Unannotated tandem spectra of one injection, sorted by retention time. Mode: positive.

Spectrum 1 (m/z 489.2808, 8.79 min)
- 471.3312 | 100;
- 472.3565 | 33;
- 480.9050 | 33;
- 453.4672 | 16;
- 429.3909 | 11;
- 147.0438 | 11;
- 401.3229 | 11;
- 445.3357 | 9;
- 359.2922 | 9;
- 431.4593 | 7;
- 443.3975 | 6;
- 357.3112 | 6;
- 343.3280 | 5;
- 428.3730 | 5

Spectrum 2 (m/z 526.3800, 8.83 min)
- 508.4147 | 100;
- 184.0531 | 78;
- 185.0565 | 31;
- 507.4388 | 26;
- 186.0418 | 20;
- 509.3862 | 10;
- 506.3958 | 4

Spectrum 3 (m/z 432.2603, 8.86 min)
- 415.3748 | 100;
- 416.3205 | 37;
- 414.6769 | 11;
- 373.1637 | 11;
- 397.3381 | 11;
- 387.1650 | 7;
- 321.1432 | 7;
- 375.2593 | 5;
- 345.1589 | 4;
- 322.9669 | 4;
- 405.3888 | 4;
- 389.2339 | 4;
- 319.1321 | 3

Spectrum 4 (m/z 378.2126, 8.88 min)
- 361.1482 | 100;
- 360.2589 | 95;
- 115.0272 | 60;
- 157.0507 | 56;
- 99.1133 | 55;
- 97.1048 | 47;
- 123.1226 | 40;
- 248.2048 | 38;
- 343.2173 | 37;
- 113.1000 | 37;
- 141.0524 | 36;
- 101.1318 | 30;
- 95.1316 | 23;
- 111.0860 | 22

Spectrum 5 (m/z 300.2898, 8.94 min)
- 283.2961 | 100;
- 282.3775 | 10

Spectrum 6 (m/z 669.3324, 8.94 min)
- 369.1829 | 100;
- 613.2697 | 95;
- 557.2072 | 54;
- 669.3314 | 44;
- 313.1203 | 30;
- 181.0263 | 17;
- 283.1098 | 12;
- 245.0941 | 8;
- 383.1991 | 4;
- 501.1440 | 4;
- 227.0470 | 3;
- 339.1725 | 3

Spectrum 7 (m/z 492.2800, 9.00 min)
- 474.3308 | 100;
- 475.2583 | 66;
- 473.4114 | 34;
- 362.2141 | 32;
- 432.2397 | 23;
- 457.2965 | 20;
- 157.1119 | 16;
- 113.0613 | 15;
- 111.1079 | 14;
- 123.0513 | 11;
- 141.1259 | 10;
- 248.1744 | 9;
- 434.2300 | 9;
- 431.3041 | 8

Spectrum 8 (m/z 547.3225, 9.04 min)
- 529.4784 | 100;
- 487.2969 | 56;
- 530.3906 | 39;
- 488.4269 | 23;
- 528.5622 | 21;
- 417.2724 | 20;
- 511.5724 | 11;
- 459.3348 | 10;
- 503.3027 | 9;
- 489.3676 | 9;
- 538.6453 | 8;
- 501.5116 | 8;
- 512.3867 | 8;
- 447.1940 | 7

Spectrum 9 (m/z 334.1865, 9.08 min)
- 317.2134 | 100;
- 316.1221 | 78;
- 101.0661 | 36;
- 169.1321 | 34;
- 171.1675 | 29;
- 97.1352 | 29;
- 113.1352 | 25;
- 157.2021 | 23;
- 167.1363 | 17;
- 299.1845 | 17;
- 99.0857 | 16;
- 131.1319 | 14;
- 215.0989 | 14;
- 274.2316 | 13

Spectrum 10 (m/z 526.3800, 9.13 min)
- 507.4118 | 100;
- 508.3669 | 83;
- 184.0955 | 31;
- 185.0992 | 11;
- 526.3828 | 6;
- 506.5510 | 5;
- 186.0710 | 4

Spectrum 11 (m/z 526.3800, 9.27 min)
- 508.4408 | 100;
- 507.5298 | 24;
- 184.0793 | 17;
- 185.0753 | 8;
- 186.0686 | 4;
- 506.4204 | 4

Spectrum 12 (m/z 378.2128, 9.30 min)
- 361.1661 | 100;
- 360.2801 | 87;
- 99.0435 | 71;
- 157.1484 | 51;
- 97.0994 | 46;
- 115.1310 | 46;
- 248.1523 | 43;
- 113.1292 | 30;
- 110.9789 | 28;
- 101.0891 | 27;
- 123.0904 | 27;
- 343.3081 | 26;
- 141.1628 | 24;
- 139.1544 | 21

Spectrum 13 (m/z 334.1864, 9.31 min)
- 317.2678 | 100;
- 316.2810 | 52;
- 97.0813 | 39;
- 171.1543 | 33;
- 169.2043 | 30;
- 157.0913 | 21;
- 215.1798 | 20;
- 113.0850 | 17;
- 115.0600 | 17;
- 299.2927 | 17;
- 149.1301 | 17;
- 101.0986 | 15;
- 123.0414 | 12;
- 109.0943 | 11

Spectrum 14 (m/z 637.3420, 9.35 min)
- 637.3424 | 100;
- 581.2827 | 99;
- 353.1884 | 98;
- 525.2206 | 25;
- 165.0314 | 14;
- 297.1256 | 12;
- 241.0630 | 7

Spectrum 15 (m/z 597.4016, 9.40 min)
- 219.1363 | 100;
- 597.4090 | 86;
- 580.3196 | 25;
- 579.2906 | 21;
- 537.2035 | 7;
- 467.2455 | 6;
- 524.3486 | 5;
- 523.3757 | 3;
- 539.3982 | 3

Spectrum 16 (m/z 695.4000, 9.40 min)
- 637.3411 | 100;
- 695.3975 | 46;
- 581.2769 | 12;
- 123.0417 | 9;
- 613.4085 | 5;
- 193.0833 | 5;
- 237.1088 | 5;
- 195.0992 | 5;
- 184.0755 | 5;
- 353.1884 | 4;
- 438.2449 | 4;
- 321.1320 | 4;
- 209.0796 | 4;
- 99.0437 | 4

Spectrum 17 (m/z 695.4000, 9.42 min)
- 637.3784 | 100;
- 677.4680 | 12;
- 565.2958 | 9;
- 635.3792 | 9;
- 678.4893 | 4;
- 439.2525 | 4;
- 607.4078 | 4;
- 621.3080 | 4;
- 581.1859 | 3;
- 451.2481 | 3;
- 676.7990 | 3

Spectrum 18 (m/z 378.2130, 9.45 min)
- 360.2989 | 100;
- 361.2356 | 78;
- 99.0252 | 57;
- 115.1133 | 46;
- 248.2420 | 40;
- 113.1201 | 34;
- 157.1418 | 34;
- 123.1446 | 33;
- 111.0960 | 29;
- 101.1074 | 27;
- 318.2815 | 23;
- 141.1547 | 22;
- 319.2176 | 16;
- 359.6562 | 15

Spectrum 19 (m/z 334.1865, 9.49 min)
- 317.1737 | 100;
- 316.2159 | 72;
- 169.0121 | 33;
- 97.0581 | 25;
- 171.1474 | 25;
- 101.0479 | 23;
- 157.1279 | 20;
- 167.1363 | 19;
- 215.1270 | 19;
- 115.0604 | 18;
- 113.0709 | 17;
- 149.1412 | 14;
- 109.0269 | 11;
- 299.2392 | 11

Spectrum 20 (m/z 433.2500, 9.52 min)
- 415.4027 | 100;
- 416.2591 | 45;
- 373.1847 | 15;
- 414.6753 | 12;
- 397.3360 | 9;
- 375.2585 | 8;
- 321.0898 | 8;
- 345.1913 | 7;
- 387.3308 | 7;
- 123.1078 | 6;
- 389.2429 | 6;
- 283.3457 | 5;
- 398.1916 | 4;
- 167.1307 | 4

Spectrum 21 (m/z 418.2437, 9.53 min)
- 401.3471 | 100;
- 402.2654 | 27;
- 359.2424 | 15;
- 361.2638 | 13;
- 363.2924 | 12;
- 383.2315 | 9;
- 375.3391 | 7;
- 319.2992 | 7;
- 373.3959 | 7;
- 400.4509 | 7;
- 377.1609 | 6;
- 384.3262 | 6;
- 181.0994 | 6;
- 289.2429 | 6

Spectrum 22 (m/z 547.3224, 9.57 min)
- 529.4658 | 100;
- 487.2343 | 44;
- 530.3569 | 35;
- 528.6368 | 20;
- 417.3174 | 17;
- 489.2407 | 17;
- 459.3247 | 13;
- 488.2861 | 13;
- 512.3294 | 13;
- 511.4831 | 8;
- 503.3797 | 7;
- 473.2535 | 7;
- 471.3175 | 7;
- 309.2969 | 6

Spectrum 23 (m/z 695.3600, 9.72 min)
- 677.4915 | 100;
- 565.4337 | 48;
- 607.3372 | 46;
- 637.3174 | 42;
- 635.5549 | 40;
- 659.4899 | 36;
- 451.3139 | 32;
- 413.2388 | 29;
- 621.3332 | 27;
- 437.2872 | 22;
- 581.4532 | 21;
- 678.5353 | 21;
- 465.3365 | 19;
- 595.4283 | 18

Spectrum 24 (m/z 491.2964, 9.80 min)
- 473.3867 | 100;
- 474.2564 | 32;
- 431.2612 | 28;
- 403.3296 | 20;
- 447.4244 | 17;
- 433.2570 | 14;
- 391.3079 | 13;
- 429.4138 | 13;
- 472.6646 | 13;
- 455.3874 | 13;
- 361.2188 | 10;
- 445.3231 | 10;
- 387.2305 | 10;
- 482.9894 | 9

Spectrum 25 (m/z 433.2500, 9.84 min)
- 415.3122 | 100;
- 416.2246 | 54;
- 283.2684 | 14;
- 373.2085 | 11;
- 397.3272 | 10;
- 387.2470 | 10;
- 345.2207 | 8;
- 375.2004 | 8;
- 389.2238 | 8;
- 398.2904 | 8;
- 303.2173 | 6;
- 323.1033 | 5;
- 165.0856 | 5;
- 361.2160 | 5

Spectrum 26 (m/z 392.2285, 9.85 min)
- 374.3559 | 100;
- 375.2770 | 91;
- 357.2528 | 33;
- 157.1304 | 30;
- 113.0894 | 29;
- 149.0336 | 18;
- 373.4559 | 18;
- 332.1832 | 17;
- 99.0283 | 17;
- 280.2685 | 16;
- 262.2053 | 13;
- 341.2484 | 12;
- 111.0854 | 12;
- 115.1362 | 11

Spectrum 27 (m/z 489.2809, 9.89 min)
- 471.3436 | 100;
- 480.8836 | 48;
- 472.2661 | 40;
- 429.2299 | 22;
- 431.3297 | 22;
- 445.3191 | 19;
- 401.2422 | 18;
- 453.3651 | 17;
- 454.2348 | 12;
- 359.2469 | 12;
- 470.4248 | 11;
- 443.3245 | 11;
- 389.2251 | 8;
- 433.3522 | 7

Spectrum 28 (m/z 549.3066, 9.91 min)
- 531.4746 | 100;
- 489.3625 | 38;
- 530.7217 | 27;
- 532.3311 | 20;
- 513.4305 | 18;
- 540.6811 | 18;
- 491.4311 | 16;
- 461.4438 | 15;
- 419.2160 | 12;
- 505.2969 | 10;
- 503.5821 | 10;
- 514.2863 | 9;
- 487.4823 | 8;
- 490.6503 | 7

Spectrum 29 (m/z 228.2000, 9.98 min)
- 211.1703 | 100;
- 193.1496 | 86;
- 175.1350 | 35;
- 210.2025 | 20;
- 170.1579 | 5;
- 151.1727 | 3

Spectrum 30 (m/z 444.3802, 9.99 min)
- 427.2706 | 100;
- 426.4192 | 34;
- 409.2423 | 25;
- 399.0450 | 9;
- 381.3365 | 7;
- 386.3060 | 6;
- 311.3694 | 6;
- 123.1321 | 5;
- 385.1341 | 5;
- 356.2870 | 5;
- 369.1989 | 5;
- 384.0863 | 4;
- 367.3583 | 4;
- 313.2269 | 4

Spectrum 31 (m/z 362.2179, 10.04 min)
- 362.2135 | 100;
- 345.1851 | 99;
- 344.2560 | 27;
- 99.1277 | 18;
- 113.0111 | 16;
- 157.1292 | 14;
- 123.1193 | 8;
- 327.1270 | 8;
- 115.1082 | 7;
- 232.1642 | 7;
- 302.2791 | 6;
- 326.1039 | 5;
- 298.9611 | 4;
- 153.1418 | 4

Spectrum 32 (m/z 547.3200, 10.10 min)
- 529.4091 | 100;
- 530.3323 | 43;
- 487.3478 | 20;
- 528.4316 | 19;
- 417.3460 | 18;
- 459.3238 | 14;
- 503.2567 | 13;
- 512.3924 | 11;
- 489.2532 | 11;
- 511.6112 | 10;
- 538.8893 | 8;
- 473.2453 | 7;
- 433.3106 | 7;
- 447.3082 | 7

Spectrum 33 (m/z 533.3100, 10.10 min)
- 474.3042 | 100;
- 473.3003 | 88;
- 104.1070 | 48;
- 474.8721 | 24;
- 515.4474 | 11;
- 497.4350 | 8;
- 279.2312 | 7;
- 105.1100 | 6;
- 492.8849 | 5;
- 347.9247 | 4;
- 255.1222 | 3;
- 95.0856 | 3

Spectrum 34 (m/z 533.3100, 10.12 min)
- 515.4116 | 100;
- 473.3033 | 87;
- 474.2836 | 54;
- 524.9716 | 29;
- 497.4335 | 25;
- 475.2246 | 22;
- 403.2320 | 21;
- 516.3349 | 20;
- 514.6997 | 15;
- 498.2996 | 11;
- 445.3794 | 10;
- 489.2307 | 8;
- 487.4804 | 6;
- 265.2651 | 6

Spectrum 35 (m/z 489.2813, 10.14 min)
- 471.2929 | 100;
- 480.8177 | 38;
- 472.2704 | 31;
- 401.1661 | 14;
- 429.1726 | 12;
- 453.4189 | 11;
- 431.3037 | 11;
- 445.3626 | 10;
- 454.3211 | 8;
- 443.3563 | 7;
- 377.2159 | 7;
- 359.2516 | 7;
- 415.2335 | 6;
- 389.3752 | 6

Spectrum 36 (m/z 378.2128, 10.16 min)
- 360.3091 | 100;
- 361.3038 | 63;
- 115.0537 | 60;
- 123.0851 | 41;
- 141.1300 | 39;
- 99.1333 | 39;
- 157.1815 | 36;
- 248.1647 | 29;
- 101.1243 | 26;
- 113.1377 | 21;
- 343.2813 | 21;
- 318.2216 | 16;
- 359.4169 | 13;
- 93.1012 | 12

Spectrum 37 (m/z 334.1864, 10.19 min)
- 317.1669 | 100;
- 316.3312 | 44;
- 171.0449 | 22;
- 101.0970 | 20;
- 167.1391 | 19;
- 113.1174 | 19;
- 169.2070 | 18;
- 109.1435 | 14;
- 99.1089 | 14;
- 123.1362 | 14;
- 215.2756 | 13;
- 274.3047 | 12;
- 299.1926 | 10;
- 157.1187 | 9

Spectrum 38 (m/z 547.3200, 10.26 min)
- 529.4355 | 100;
- 530.3361 | 49;
- 528.6906 | 36;
- 487.3252 | 26;
- 417.3634 | 18;
- 489.3170 | 16;
- 503.3174 | 15;
- 459.3267 | 13;
- 512.3315 | 12;
- 538.8114 | 11;
- 511.3494 | 11;
- 359.2549 | 6;
- 501.3944 | 6;
- 361.0616 | 6

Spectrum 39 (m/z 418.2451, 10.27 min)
- 401.3451 | 100;
- 402.2212 | 36;
- 359.2322 | 24;
- 363.1930 | 21;
- 361.1639 | 17;
- 331.3681 | 11;
- 384.3700 | 11;
- 377.2333 | 9;
- 275.1903 | 9;
- 383.3738 | 9;
- 293.2192 | 8;
- 391.4089 | 7;
- 400.4251 | 6;
- 345.3847 | 5

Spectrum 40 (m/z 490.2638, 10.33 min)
- 473.3277 | 100;
- 474.2525 | 24;
- 431.3326 | 23;
- 433.3326 | 18;
- 483.0136 | 12;
- 403.3856 | 12;
- 455.3333 | 12;
- 361.3001 | 11;
- 447.2647 | 11;
- 456.3200 | 11;
- 417.2622 | 9;
- 305.1954 | 8;
- 445.3240 | 8;
- 391.1867 | 7

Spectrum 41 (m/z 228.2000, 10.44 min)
- 211.1710 | 100;
- 193.1486 | 92;
- 175.1781 | 39;
- 210.2086 | 18;
- 151.1940 | 4

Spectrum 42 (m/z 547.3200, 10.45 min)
- 529.5263 | 100;
- 530.4073 | 59;
- 487.3838 | 27;
- 528.5837 | 27;
- 417.2476 | 27;
- 489.2777 | 20;
- 459.3240 | 18;
- 512.3066 | 15;
- 511.4925 | 14;
- 503.3430 | 13;
- 538.4155 | 10;
- 427.3127 | 8;
- 447.3727 | 7;
- 359.3143 | 6

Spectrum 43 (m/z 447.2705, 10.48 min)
- 431.2267 | 100;
- 430.3436 | 50;
- 318.0801 | 40;
- 413.2132 | 37;
- 169.0822 | 22;
- 141.1103 | 20;
- 115.1556 | 16;
- 290.2769 | 15;
- 429.3863 | 14;
- 403.2342 | 13;
- 371.2139 | 13;
- 294.1933 | 12;
- 113.0959 | 12;
- 109.0434 | 12

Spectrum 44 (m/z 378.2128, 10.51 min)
- 360.2635 | 100;
- 361.1465 | 65;
- 99.1255 | 54;
- 115.0880 | 44;
- 157.1412 | 38;
- 141.0884 | 38;
- 113.1138 | 36;
- 97.0533 | 35;
- 123.0852 | 34;
- 318.2208 | 26;
- 248.1965 | 26;
- 343.2461 | 23;
- 95.1278 | 17;
- 111.1491 | 16

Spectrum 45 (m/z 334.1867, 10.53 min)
- 317.1879 | 100;
- 316.2509 | 69;
- 115.1428 | 30;
- 169.1396 | 28;
- 97.1294 | 25;
- 101.0970 | 25;
- 215.1671 | 21;
- 171.1616 | 19;
- 149.1005 | 19;
- 274.2452 | 19;
- 99.1114 | 18;
- 157.0734 | 18;
- 109.1277 | 14;
- 123.1099 | 13

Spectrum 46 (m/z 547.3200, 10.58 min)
- 529.4589 | 100;
- 530.3301 | 48;
- 528.5614 | 31;
- 489.2313 | 27;
- 487.4520 | 22;
- 417.1685 | 21;
- 511.3688 | 14;
- 459.2177 | 12;
- 512.3484 | 11;
- 471.2649 | 10;
- 538.6210 | 9;
- 486.7865 | 8;
- 473.2477 | 7;
- 501.3479 | 6

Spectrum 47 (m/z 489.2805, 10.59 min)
- 471.4241 | 100;
- 480.7849 | 73;
- 472.3809 | 59;
- 429.1877 | 31;
- 401.2107 | 23;
- 470.6707 | 22;
- 453.4046 | 21;
- 454.3917 | 20;
- 431.3605 | 19;
- 359.3228 | 14;
- 317.2829 | 13;
- 415.3426 | 10;
- 444.4560 | 10;
- 445.4201 | 10

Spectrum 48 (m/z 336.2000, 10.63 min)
- 318.2497 | 100;
- 319.1762 | 40;
- 278.2214 | 14;
- 300.2795 | 12;
- 277.1317 | 11;
- 248.2985 | 10;
- 276.2654 | 9;
- 249.3160 | 9;
- 294.1415 | 7;
- 218.2785 | 6;
- 141.1198 | 6;
- 301.1990 | 6;
- 204.2308 | 5;
- 262.2648 | 5

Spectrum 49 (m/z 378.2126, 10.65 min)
- 361.1761 | 100;
- 360.3001 | 96;
- 99.0591 | 70;
- 123.1458 | 49;
- 248.1099 | 49;
- 318.2162 | 47;
- 115.0891 | 47;
- 101.1281 | 43;
- 111.0991 | 41;
- 113.0680 | 38;
- 97.0718 | 36;
- 157.1213 | 33;
- 140.9557 | 32;
- 343.2251 | 32

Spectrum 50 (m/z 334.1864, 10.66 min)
- 317.1516 | 100;
- 316.2957 | 48;
- 97.1052 | 43;
- 101.1025 | 30;
- 171.1130 | 29;
- 149.1549 | 26;
- 157.1058 | 26;
- 115.0737 | 24;
- 167.1007 | 20;
- 299.2579 | 18;
- 169.2200 | 18;
- 204.1869 | 17;
- 271.0089 | 17;
- 111.1098 | 12

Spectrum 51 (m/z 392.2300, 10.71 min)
- 375.1891 | 100;
- 374.2461 | 83;
- 149.0554 | 36;
- 280.2260 | 33;
- 113.1468 | 32;
- 357.1533 | 25;
- 157.0755 | 25;
- 97.0279 | 21;
- 150.0592 | 20;
- 262.2305 | 16;
- 279.1318 | 15;
- 99.1230 | 15;
- 123.0804 | 14;
- 167.0883 | 14

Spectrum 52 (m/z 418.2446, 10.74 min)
- 401.2753 | 100;
- 402.2247 | 32;
- 363.1436 | 23;
- 359.2451 | 20;
- 373.3734 | 11;
- 361.2564 | 11;
- 275.1223 | 10;
- 307.3319 | 8;
- 383.4190 | 8;
- 123.0952 | 8;
- 127.1548 | 7;
- 291.1187 | 7;
- 331.2554 | 7;
- 384.1866 | 6

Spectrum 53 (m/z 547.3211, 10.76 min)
- 529.5090 | 100;
- 530.3591 | 43;
- 417.2800 | 23;
- 528.5265 | 22;
- 487.2386 | 21;
- 538.6060 | 17;
- 489.3206 | 16;
- 511.4988 | 15;
- 459.2667 | 14;
- 512.3494 | 14;
- 485.5258 | 9;
- 503.4288 | 9;
- 389.2095 | 8;
- 531.1546 | 7

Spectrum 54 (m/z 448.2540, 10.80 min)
- 431.2630 | 100;
- 430.5288 | 68;
- 169.0598 | 38;
- 318.2483 | 32;
- 413.3029 | 29;
- 141.0736 | 27;
- 290.2099 | 22;
- 99.0878 | 18;
- 289.2535 | 17;
- 403.2435 | 16;
- 412.6706 | 16;
- 109.0781 | 15;
- 97.0584 | 14;
- 123.1297 | 14

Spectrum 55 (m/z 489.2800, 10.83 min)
- 471.3652 | 100;
- 480.8386 | 86;
- 472.2766 | 68;
- 431.2481 | 27;
- 429.2265 | 27;
- 453.3756 | 22;
- 445.3617 | 21;
- 454.2689 | 19;
- 359.3174 | 15;
- 401.1954 | 15;
- 377.1151 | 14;
- 341.2418 | 12;
- 357.1556 | 11;
- 412.3121 | 10

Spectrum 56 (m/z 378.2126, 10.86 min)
- 360.3145 | 100;
- 361.1609 | 79;
- 113.0327 | 51;
- 99.1388 | 45;
- 115.1307 | 43;
- 101.0052 | 39;
- 157.1457 | 30;
- 111.1329 | 29;
- 123.0993 | 27;
- 248.2751 | 25;
- 343.3251 | 21;
- 318.3086 | 19;
- 155.0778 | 16;
- 231.2249 | 16

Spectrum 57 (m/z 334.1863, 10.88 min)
- 317.2073 | 100;
- 316.1996 | 49;
- 97.1253 | 26;
- 115.0325 | 18;
- 299.1732 | 17;
- 156.9658 | 15;
- 99.1328 | 15;
- 171.1298 | 15;
- 204.2076 | 13;
- 149.1602 | 12;
- 167.1118 | 11;
- 276.1487 | 10;
- 137.1502 | 7;
- 215.2007 | 6

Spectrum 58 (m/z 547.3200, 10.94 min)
- 529.5297 | 100;
- 530.3974 | 43;
- 487.2781 | 31;
- 417.2846 | 29;
- 528.5587 | 28;
- 489.3726 | 20;
- 503.4185 | 16;
- 538.6266 | 14;
- 511.6619 | 11;
- 459.4038 | 11;
- 512.5381 | 10;
- 415.2556 | 9;
- 403.3656 | 7;
- 447.2863 | 7

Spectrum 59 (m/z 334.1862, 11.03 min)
- 317.2396 | 100;
- 316.1771 | 77;
- 97.0838 | 36;
- 169.1438 | 35;
- 113.1286 | 22;
- 167.0617 | 21;
- 115.1509 | 20;
- 157.1519 | 20;
- 171.1554 | 20;
- 215.2370 | 17;
- 109.1332 | 17;
- 111.1102 | 14;
- 299.1927 | 14;
- 123.1390 | 13

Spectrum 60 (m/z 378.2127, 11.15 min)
- 360.2332 | 100;
- 361.2530 | 80;
- 99.0701 | 53;
- 115.0667 | 42;
- 157.1866 | 41;
- 113.1088 | 38;
- 123.0761 | 37;
- 248.1143 | 34;
- 111.0574 | 31;
- 141.1339 | 30;
- 101.0792 | 30;
- 139.1069 | 24;
- 318.1486 | 20;
- 343.2117 | 18

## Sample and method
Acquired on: LTQ Velos ETD
Preparation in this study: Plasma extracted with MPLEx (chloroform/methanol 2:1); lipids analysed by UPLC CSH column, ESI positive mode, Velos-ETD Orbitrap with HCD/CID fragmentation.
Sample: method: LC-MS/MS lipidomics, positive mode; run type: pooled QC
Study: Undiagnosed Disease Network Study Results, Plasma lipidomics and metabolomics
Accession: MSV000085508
